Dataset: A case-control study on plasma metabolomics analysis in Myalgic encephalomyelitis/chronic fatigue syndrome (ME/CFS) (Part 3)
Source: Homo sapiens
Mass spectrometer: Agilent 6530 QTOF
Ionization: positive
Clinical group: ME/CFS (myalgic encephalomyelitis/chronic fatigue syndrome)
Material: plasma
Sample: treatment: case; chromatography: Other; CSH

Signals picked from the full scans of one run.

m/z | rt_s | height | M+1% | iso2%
1594.153 | 307 | 4.5e3 | 41 | -
178.121 | 307 | 3.9e3 | - | -
708.512 | 307 | 2.9e3 | - | -
952.288 | 307 | 2.6e3 | - | -
1694.022 | 307 | 2.3e3 | 77 | -
835.601 | 308 | 9.6e3 | - | -
928.268 | 308 | 6.4e3 | 54 | -
1667.009 | 308 | 4.4e3 | 105 | 99
732.566 | 308 | 4.3e3 | - | -
548.925 | 308 | 3.3e3 | - | -
951.282 | 308 | 2.5e3 | - | -
1575.126 | 308 | 2.4e3 | - | -
700.234 | 308 | 2.3e3 | - | -
586.444 | 308 | 3.8e3 | - | -
1260.376 | 308 | 3.4e3 | 80 | 92
302.144 | 308 | 2.6e3 | - | -
480.392 | 308 | 2.5e3 | - | -
864.526 | 309 | 7.5e3 | 59 | 41
673.543 | 309 | 7.1e3 | - | -
694.497 | 309 | 5.4e3 | - | -
687.556 | 309 | 3.4e3 | 60 | -
586.437 | 309 | 3.1e3 | - | -
162.121 | 309 | 2.5e3 | - | -
502.324 | 309 | 2.3e3 | - | -
883.436 | 309 | 4.0e3 | 53 | 79
151.098 | 309 | 3.3e3 | - | -
219.205 | 309 | 2.4e3 | - | -
138.908 | 310 | 2.2e3 | - | -
197.177 | 311 | 5.2e3 | - | -
258.097 | 311 | 3.4e3 | - | -
770.572 | 311 | 3.0e3 | - | -
596.604 | 311 | 2.7e3 | 50 | -
368.423 | 311 | 2.3e3 | - | -
743.605 | 311 | 4.1e3 | - | -
812.578 | 311 | 4.0e3 | - | -
440.215 | 311 | 3.0e3 | - | -
764.574 | 311 | 2.2e3 | - | -
910.456 | 312 | 4.2e3 | - | -
922.475 | 312 | 4.0e3 | - | -
1286.396 | 312 | 3.9e3 | 72 | -
